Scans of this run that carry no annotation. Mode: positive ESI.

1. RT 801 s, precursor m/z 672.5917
74.0582 = 233
82.0641 = 410
236.1614 = 190
402.3017 = 138
403.2994 = 217
421.8868 = 62
636.6227 = 193
643.5030 = 24
654.6000 = 94
672.5902 = 999

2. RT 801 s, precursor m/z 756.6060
483.3265 = 342
549.4850 = 730
551.5006 = 760
563.5006 = 626
588.4576 = 999
591.3420 = 170
726.5938 = 509
756.6035 = 547

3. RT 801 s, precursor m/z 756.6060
209.1136 = 999
237.2197 = 420
424.3026 = 80
475.3015 = 232
509.4152 = 692
606.5037 = 309
607.5240 = 161
694.5684 = 233
726.6035 = 748
729.6320 = 553

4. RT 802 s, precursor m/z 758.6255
507.3682 = 43
523.4009 = 30
758.6243 = 999

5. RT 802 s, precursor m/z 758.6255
144.0733 = 215
183.1041 = 138
211.0571 = 130
277.2218 = 26
463.3200 = 66
643.5518 = 94
672.5237 = 49
694.5649 = 63
709.5903 = 56
713.5391 = 25
718.5148 = 65
726.5985 = 67
727.5950 = 71
729.5480 = 155
758.6298 = 999

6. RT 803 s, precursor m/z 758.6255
211.0571 = 303
253.1046 = 121
670.2097 = 163
694.5633 = 142
698.5992 = 118
710.6089 = 169
714.6906 = 118
726.5865 = 286
727.5983 = 999
728.6185 = 755
758.6194 = 504

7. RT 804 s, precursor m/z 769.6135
575.4972 = 464
769.6126 = 999

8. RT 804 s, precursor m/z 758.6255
267.2639 = 100
575.5055 = 33
657.5593 = 21
700.4833 = 18
726.5615 = 45
758.6220 = 999

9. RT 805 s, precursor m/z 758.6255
97.0627 = 16
155.1052 = 140
171.0579 = 69
184.0721 = 33
212.0834 = 110
534.4069 = 73
606.5057 = 16
614.5168 = 85
642.5759 = 56
694.5725 = 84
716.1577 = 20
726.5948 = 280
727.6039 = 133
758.6249 = 999

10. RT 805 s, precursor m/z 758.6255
93.0337 = 650
311.2924 = 217
420.3544 = 88
449.1711 = 782
694.5709 = 999
695.5757 = 650
696.5817 = 466
697.5886 = 110
699.5301 = 379
713.5577 = 82
716.6056 = 160
726.5883 = 730
727.5394 = 486
727.6081 = 758
728.6196 = 58
730.6110 = 450
740.5988 = 295
758.6248 = 149

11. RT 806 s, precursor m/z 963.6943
322.1310 = 999
495.4845 = 242
523.4866 = 133
579.3926 = 479
589.4719 = 329
600.4900 = 562
648.4476 = 89
655.6445 = 384
701.5353 = 124
781.6398 = 68
840.2365 = 391
849.3726 = 729
884.6168 = 156

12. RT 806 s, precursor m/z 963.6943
83.0839 = 510
93.0682 = 801
99.1138 = 496
113.0951 = 715
138.0269 = 442
179.1653 = 999
300.2886 = 363
301.0991 = 522
315.1485 = 152
321.2348 = 730
369.1684 = 398
391.1784 = 302
427.2350 = 368
429.1791 = 380
448.3125 = 482
531.3600 = 291
587.4602 = 172
625.4108 = 179
643.5009 = 540
644.4209 = 395
671.4881 = 192
736.5096 = 440
791.5675 = 491
820.6603 = 79
905.6613 = 648
931.7065 = 67
934.6716 = 144
948.5977 = 262

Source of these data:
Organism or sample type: Tunicata
MS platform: 6545 Q-TOF LC/MS
Study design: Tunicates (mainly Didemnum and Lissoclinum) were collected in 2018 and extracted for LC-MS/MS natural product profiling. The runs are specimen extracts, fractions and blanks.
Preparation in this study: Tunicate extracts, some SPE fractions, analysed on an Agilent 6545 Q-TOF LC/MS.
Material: tunicate
Method: Agilent 6545 Q-TOF LC/MS
Title: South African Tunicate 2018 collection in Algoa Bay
